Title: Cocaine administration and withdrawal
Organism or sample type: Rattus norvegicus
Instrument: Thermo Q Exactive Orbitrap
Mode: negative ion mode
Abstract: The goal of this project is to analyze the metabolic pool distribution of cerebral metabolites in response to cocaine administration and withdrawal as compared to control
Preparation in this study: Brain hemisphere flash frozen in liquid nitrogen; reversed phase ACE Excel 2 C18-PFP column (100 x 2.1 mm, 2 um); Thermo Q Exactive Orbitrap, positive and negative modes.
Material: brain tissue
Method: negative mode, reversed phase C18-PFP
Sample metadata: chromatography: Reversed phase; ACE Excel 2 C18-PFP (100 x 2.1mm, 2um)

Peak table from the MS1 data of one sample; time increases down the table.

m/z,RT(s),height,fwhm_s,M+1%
479.1,38,1.7e4,4,-
589.1,38,1.4e4,4,-
576.0,38,1.3e4,1,-
231.1,38,1.1e4,5,-
872.7,39,3.6e4,4,-
283.0,39,3.6e4,2,-
383.0,39,3.4e4,3,-
358.1,39,3.4e4,2,-
266.3,39,3.3e4,2,-
252.0,39,3.2e4,4,-
489.0,39,3.2e4,3,-
329.9,39,3.2e4,3,-
393.1,39,3.1e4,4,-
451.6,39,3.1e4,3,-
189.0,39,3.1e4,2,-
767.9,39,3.1e4,3,-
351.9,39,3.0e4,4,-
428.9,39,3.0e4,2,-
881.8,39,2.9e4,2,-
545.8,39,2.9e4,2,-
771.9,39,2.9e4,2,-
631.8,39,2.7e4,2,53
890.0,39,2.5e4,2,-
272.0,39,2.5e4,2,-
509.7,39,2.5e4,2,-
505.9,39,2.5e4,2,-
719.6,39,2.5e4,3,62
902.6,39,2.5e4,2,87
671.1,39,2.4e4,2,-
562.0,39,2.4e4,4,-
294.0,39,2.3e4,4,-
566.5,39,2.3e4,4,-
825.2,39,2.3e4,2,-
807.9,39,2.3e4,2,-
973.2,39,2.3e4,3,-
287.9,39,2.3e4,3,-
675.6,39,2.2e4,2,-
482.9,39,2.2e4,3,-
292.0,39,2.1e4,2,-
581.9,39,2.1e4,3,-
212.0,39,1.9e4,2,-
752.8,39,1.9e4,4,-
788.8,39,1.9e4,4,-
563.9,39,1.9e4,4,-
500.8,39,1.9e4,4,-
464.9,39,1.9e4,4,-
943.0,39,1.8e4,2,-
662.9,39,1.8e4,4,-
661.8,39,1.7e4,2,-
906.9,39,1.7e4,4,-
989.3,39,1.6e4,2,-
413.9,39,1.6e4,5,-
506.9,39,1.6e4,2,-
558.2,39,1.5e4,2,-
687.0,39,1.5e4,5,-
785.9,39,1.5e4,2,-
626.9,39,1.5e4,4,-
839.7,39,1.4e4,5,-
242.1,39,1.4e4,4,-
570.9,39,1.4e4,3,-
327.9,39,1.4e4,5,-
618.8,39,1.2e4,3,-
235.1,39,1.0e4,3,-
467.0,39,3.5e4,2,-
422.9,39,3.5e4,3,-
523.8,39,3.5e4,3,-
314.0,39,3.5e4,2,-
986.7,39,3.0e4,2,-
310.0,39,2.9e4,4,-
407.1,39,2.8e4,4,-
704.9,39,2.8e4,3,-
649.7,39,2.8e4,3,-
438.9,39,2.8e4,2,-
328.9,39,2.7e4,5,-
638.7,39,2.7e4,3,-
417.9,39,2.6e4,3,-
431.9,39,2.5e4,6,-
634.8,39,2.5e4,3,-
679.8,39,2.4e4,2,-
908.8,39,2.4e4,3,-
445.2,39,2.4e4,3,-
510.9,39,2.4e4,4,-
419.9,39,2.4e4,4,-
981.9,39,2.4e4,4,85
813.7,39,2.3e4,2,-
499.8,39,2.3e4,2,-
295.9,39,2.3e4,4,-
674.8,39,2.3e4,3,-
951.8,39,2.3e4,4,71
787.8,39,2.3e4,3,-
760.7,39,2.2e4,3,76
602.0,39,2.2e4,2,52
953.6,39,2.2e4,6,-
796.2,39,2.2e4,4,-
797.0,39,2.2e4,2,-
787.0,39,2.2e4,3,-
457.0,39,2.1e4,3,-
625.9,39,2.1e4,4,-
484.0,39,2.1e4,4,-
766.8,39,2.1e4,3,-
684.7,39,2.1e4,3,-
793.7,39,2.1e4,3,-
312.0,39,2.0e4,3,-
547.6,39,2.0e4,3,-
480.9,39,2.0e4,4,-
669.0,39,2.0e4,3,-
866.0,39,2.0e4,2,-
923.4,39,2.0e4,4,-
472.0,39,1.9e4,3,-
555.9,39,1.9e4,4,-
828.5,39,1.9e4,2,-
641.7,39,1.9e4,3,-
933.1,39,1.9e4,3,-
725.7,39,1.8e4,4,-
695.1,39,1.8e4,4,-
822.2,39,1.8e4,4,-
993.0,39,1.8e4,3,-
198.1,39,1.8e4,2,-
747.8,39,1.8e4,2,-
577.9,39,1.8e4,3,-
630.9,39,1.7e4,3,-
324.0,39,1.7e4,6,-
567.9,39,1.7e4,3,-
665.8,39,1.7e4,4,-
730.6,39,1.7e4,2,-
638.0,39,1.7e4,3,-
642.8,39,1.7e4,3,-
450.9,39,1.6e4,4,-
701.8,39,1.6e4,3,-
226.0,39,1.6e4,4,-
448.0,39,1.6e4,4,-
199.0,39,1.6e4,4,-
468.9,39,1.6e4,4,-
877.5,39,1.5e4,4,-
745.8,39,1.5e4,4,-
587.8,39,1.5e4,4,-
597.9,39,1.5e4,5,-
550.8,39,1.5e4,4,-
512.0,39,1.4e4,3,-
465.9,39,1.4e4,4,-
462.0,39,1.3e4,4,-
886.7,39,1.3e4,5,-
623.9,39,1.3e4,4,-
202.0,39,1.3e4,3,-
454.0,39,1.2e4,4,-
415.8,39,3.7e4,2,-
930.9,39,3.1e4,2,-
251.0,39,3.0e4,4,-
144.1,39,3.0e4,3,-
717.6,39,2.9e4,2,-
554.0,39,2.8e4,4,-
502.4,39,2.6e4,3,-
765.9,39,2.6e4,2,-
869.3,39,2.5e4,3,86
313.1,39,2.4e4,4,-
519.0,39,2.3e4,3,-
878.4,39,2.2e4,3,-
423.9,39,2.2e4,3,-
960.1,39,2.2e4,4,-
471.0,39,2.1e4,4,-
237.0,39,2.1e4,4,-
910.4,39,2.0e4,3,-
756.7,39,2.0e4,4,-
606.7,39,2.0e4,2,-
871.6,39,2.0e4,3,-
282.3,39,1.9e4,3,-
733.9,39,1.9e4,2,-
639.9,39,1.9e4,4,-
968.2,39,1.8e4,2,-
649.0,39,1.8e4,2,-
507.9,39,1.7e4,3,-
905.7,39,1.7e4,3,-
617.9,39,1.7e4,6,-
542.9,39,1.7e4,4,-
919.1,39,1.7e4,4,-
732.4,39,1.7e4,2,-
979.7,39,1.7e4,6,-
481.9,39,1.7e4,4,-
938.5,39,1.6e4,3,94
475.0,39,1.6e4,5,-
936.0,39,1.6e4,5,-
163.1,39,1.5e4,3,-
487.9,39,1.5e4,3,-
783.2,39,1.5e4,4,-
533.0,39,1.4e4,4,-
534.8,39,1.3e4,4,-
522.0,39,1.3e4,5,-
317.2,40,3.6e4,3,-
382.2,40,3.6e4,4,-
975.7,40,3.6e4,2,67
270.0,40,3.5e4,2,-
432.8,40,2.6e4,4,-
893.3,40,2.5e4,2,-
437.0,40,2.5e4,3,-
628.9,40,2.5e4,4,-
824.6,40,2.5e4,4,-
709.9,40,2.4e4,4,-
800.9,40,2.4e4,4,-
868.3,40,2.4e4,3,-
646.8,40,2.3e4,3,-
421.0,40,2.3e4,4,-
929.7,40,2.3e4,3,-
211.1,40,2.3e4,4,-
219.0,40,2.2e4,2,-
457.9,40,2.2e4,3,-
997.8,40,2.2e4,3,-
321.0,40,2.1e4,3,-
611.0,40,2.1e4,4,-
485.9,40,2.1e4,2,-
749.4,40,2.0e4,3,-
823.0,40,2.0e4,3,-
821.2,40,2.0e4,2,-
223.1,40,2.0e4,3,-
200.2,40,2.0e4,4,-
493.9,40,1.9e4,4,-
225.0,40,1.9e4,3,-
458.9,40,1.9e4,3,-
884.2,40,1.9e4,4,-
818.5,40,1.9e4,4,-
486.9,40,1.9e4,4,-
949.0,40,1.9e4,3,-
427.0,40,1.8e4,2,-
281.0,40,1.8e4,7,-
619.9,40,1.8e4,4,-
583.9,40,1.8e4,3,-
912.0,40,1.8e4,4,-
539.0,40,1.7e4,4,-
858.7,40,1.7e4,2,-
565.0,40,1.6e4,3,-
362.0,40,1.6e4,5,-
874.9,40,1.6e4,4,-
549.4,40,1.6e4,2,-
683.7,40,1.6e4,5,-
525.9,40,1.6e4,5,-
517.8,40,1.5e4,4,-
459.8,40,1.5e4,3,-
453.4,40,1.5e4,2,-
857.0,40,1.4e4,3,-
222.1,40,3.6e4,4,-
331.1,40,3.6e4,3,-
442.0,40,3.2e4,2,-
411.0,40,3.1e4,4,45
116.1,40,2.9e4,2,-
285.0,40,2.7e4,3,-
277.1,40,2.7e4,4,-
740.7,40,2.6e4,2,73
130.0,40,2.6e4,2,-
619.0,40,2.5e4,2,-
159.0,40,2.4e4,2,-
521.7,40,2.4e4,3,-
799.0,40,2.4e4,4,-
654.0,40,2.3e4,4,-
395.2,40,2.2e4,3,-
854.6,40,2.1e4,4,-
583.0,40,2.1e4,4,-
993.9,40,2.0e4,2,-
889.4,40,2.0e4,2,-
474.0,40,1.9e4,3,-
954.6,40,1.9e4,4,-
879.8,40,1.9e4,2,-
409.2,40,1.9e4,5,-
203.0,40,1.8e4,4,-
410.0,40,1.8e4,4,-
859.6,40,1.7e4,3,-
595.0,40,1.7e4,3,-
728.6,40,1.3e4,4,-
151.1,41,3.7e4,2,-
232.1,41,2.3e4,2,-
371.5,41,2.2e4,3,-
255.2,41,2.1e4,1,-
239.0,41,2.0e4,3,-
593.9,41,1.7e4,3,-
369.2,41,3.6e4,3,40
307.2,41,2.9e4,4,-
348.0,41,2.3e4,4,-
565.8,41,2.2e4,4,-
584.8,41,1.9e4,2,-
568.9,41,1.9e4,4,-
121.1,41,1.8e4,2,-
338.0,41,1.7e4,4,-
257.0,41,1.7e4,2,-
431.1,41,1.6e4,5,-
581.1,41,1.4e4,2,-
552.2,41,1.2e4,2,-
573.3,41,1.0e4,2,-
792.0,41,9.5e3,3,-
349.0,42,3.3e4,5,-
720.9,42,3.3e4,1,-
103.0,42,3.0e4,4,-
205.0,42,2.9e4,3,-
109.1,42,2.7e4,2,-
363.1,42,2.6e4,4,-
508.4,42,2.2e4,2,-
759.0,42,1.8e4,2,-
746.3,42,1.8e4,2,-
550.0,42,1.7e4,2,-
553.0,42,1.6e4,2,-
916.9,42,1.5e4,2,-
769.9,42,1.3e4,2,-
693.9,42,1.3e4,3,-
321.2,42,7.7e3,3,-
524.8,42,3.7e4,2,-
882.4,42,3.7e4,2,-
546.9,42,2.6e4,6,-
888.9,42,2.4e4,3,-
579.0,42,1.3e4,2,-
824.0,42,8.9e3,3,-
442.3,42,6.5e3,2,-
712.0,42,6.0e3,2,-
772.8,42,3.7e4,2,-
670.2,42,3.1e4,4,30
502.1,42,2.8e4,2,-
676.5,42,2.5e4,3,-
221.1,42,2.5e4,7,-
176.1,42,1.9e4,3,-
795.9,42,1.5e4,2,-
490.9,42,1.4e4,3,-
963.3,42,1.4e4,2,-
980.9,42,1.1e4,3,-
813.7,42,1.1e4,2,-
110.2,42,8.3e3,2,-
781.8,42,7.8e3,2,-
899.2,42,7.2e3,2,38
680.9,42,6.8e3,2,-
876.7,43,3.7e4,2,51
914.9,43,1.5e4,2,-
475.8,43,1.5e4,2,-
920.9,43,1.4e4,2,-
967.0,43,1.1e4,2,88
697.0,43,1.1e4,2,-
192.0,43,1.0e4,3,-
812.8,43,9.5e3,2,-
801.8,43,9.3e3,2,-
717.9,43,6.8e3,2,-
989.2,43,6.2e3,2,-
960.9,43,6.1e3,2,-
858.1,43,5.9e3,3,-
599.0,43,3.5e4,3,-
424.8,43,3.5e4,3,22
644.1,43,3.0e4,2,27
954.0,43,2.8e4,3,45
941.1,43,2.7e4,2,-
528.1,43,1.6e4,2,-
669.4,43,1.4e4,2,-
805.0,43,1.3e4,2,69
991.8,43,1.3e4,3,-
695.8,43,1.3e4,2,-
974.3,43,1.2e4,1,49
138.0,43,6.2e3,2,-
238.0,43,5.7e3,2,-
786.0,44,3.7e4,2,34
683.0,44,2.9e4,3,42
870.2,44,2.7e4,2,29
355.2,44,1.7e4,3,-
425.1,44,1.5e4,3,-
527.8,44,1.5e4,3,-
207.3,44,1.3e4,3,-
435.0,44,1.3e4,2,-
701.9,44,1.1e4,3,-
716.1,44,1.1e4,4,-
206.1,44,1.0e4,3,-
517.3,44,7.8e3,2,-
633.0,44,7.2e3,2,-
891.1,44,7.0e3,3,-
444.0,44,2.9e4,5,-
207.9,44,2.3e4,4,-
608.9,44,1.4e4,3,-
320.0,44,1.1e4,4,-
456.1,44,1.0e4,2,-
530.1,44,8.9e3,2,-
283.2,44,8.6e3,3,-
226.0,44,8.6e3,4,-
538.0,44,5.9e3,3,-
450.2,44,1.1e4,3,29
220.0,44,8.6e3,2,-
465.1,44,8.6e3,2,-
219.2,44,7.1e3,3,-
362.1,45,3.6e4,2,-
159.1,45,1.6e4,3,-
366.1,45,8.7e3,4,-
521.0,45,6.3e3,4,-
233.1,45,1.3e4,3,-
225.2,45,7.4e3,6,-
216.2,45,5.6e3,5,-
419.1,45,5.5e3,3,-
316.1,46,3.6e4,4,24
188.1,46,1.3e4,3,-
144.1,46,1.8e4,3,-
278.2,46,7.3e3,3,-
527.0,46,6.6e3,4,-
372.1,47,1.2e4,3,-
160.1,47,2.9e4,3,-
365.1,47,2.4e4,4,-
414.0,47,1.3e4,3,-
351.1,47,9.8e3,3,29
251.1,47,6.5e3,2,-
239.2,48,1.4e4,4,19
305.1,48,1.3e4,2,-
299.1,48,1.0e4,3,34
484.9,48,8.5e3,7,-
